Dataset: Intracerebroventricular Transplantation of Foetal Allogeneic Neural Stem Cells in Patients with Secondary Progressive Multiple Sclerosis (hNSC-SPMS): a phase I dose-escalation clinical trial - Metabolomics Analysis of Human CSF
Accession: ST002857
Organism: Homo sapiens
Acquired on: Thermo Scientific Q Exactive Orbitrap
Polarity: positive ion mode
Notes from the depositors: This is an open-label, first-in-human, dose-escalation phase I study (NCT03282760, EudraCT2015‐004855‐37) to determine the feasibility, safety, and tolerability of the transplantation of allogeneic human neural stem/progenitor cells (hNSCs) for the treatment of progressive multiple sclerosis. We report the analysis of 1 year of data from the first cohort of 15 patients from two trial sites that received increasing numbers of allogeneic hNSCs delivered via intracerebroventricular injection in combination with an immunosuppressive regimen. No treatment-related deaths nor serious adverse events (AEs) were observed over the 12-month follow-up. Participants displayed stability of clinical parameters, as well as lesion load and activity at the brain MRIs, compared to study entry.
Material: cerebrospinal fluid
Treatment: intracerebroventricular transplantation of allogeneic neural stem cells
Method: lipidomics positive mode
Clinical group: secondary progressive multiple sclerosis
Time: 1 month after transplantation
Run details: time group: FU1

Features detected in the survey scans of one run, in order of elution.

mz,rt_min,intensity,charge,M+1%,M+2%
745.2185,1.94,2.0e5,1,68,58
374.0790,1.94,1.5e5,-,-,-
266.0868,1.94,1.5e5,-,-,-
159.0327,1.94,1.2e5,-,-,-
438.3789,1.94,9.7e4,-,-,-
339.0928,1.94,6.9e4,-,-,-
176.9848,1.94,6.0e4,-,-,-
208.0265,1.94,5.5e4,-,-,-
248.9813,1.94,5.2e4,-,-,-
433.0836,1.96,1.7e5,-,-,-
709.1477,1.96,1.7e5,1,68,-
725.1219,1.96,1.5e5,-,-,-
345.1014,1.96,8.6e4,-,-,-
352.3202,1.96,8.5e4,-,-,-
222.9723,1.96,7.6e4,-,-,-
522.1177,1.96,6.7e4,-,-,-
296.9418,1.96,6.4e4,-,-,-
508.1739,1.98,2.6e5,-,-,-
487.1471,1.98,2.5e5,-,-,-
401.0754,1.98,2.4e5,-,-,-
561.0968,1.98,2.3e5,1,42,-
523.0688,1.98,2.0e5,1,56,-
548.2241,1.98,2.0e5,-,-,-
382.0438,1.98,1.7e5,-,-,-
549.2218,1.98,1.5e5,-,-,-
324.9858,1.98,1.4e5,-,-,-
361.0068,1.98,1.2e5,-,-,-
567.1026,1.98,1.1e5,-,-,-
491.1253,1.98,1.1e5,-,-,-
521.1171,1.98,9.9e4,-,-,-
616.1213,1.98,9.9e4,-,-,-
342.9981,1.98,7.9e4,-,-,-
357.2999,1.98,7.6e4,-,-,-
358.0498,1.98,6.9e4,-,-,-
437.2722,2.00,5.2e4,-,-,-
589.3275,2.02,2.5e5,1,38,-
420.1532,2.02,1.8e5,-,-,-
531.2743,2.02,1.5e5,-,-,-
471.0600,2.02,9.6e4,-,-,-
285.2980,2.02,8.7e4,-,-,-
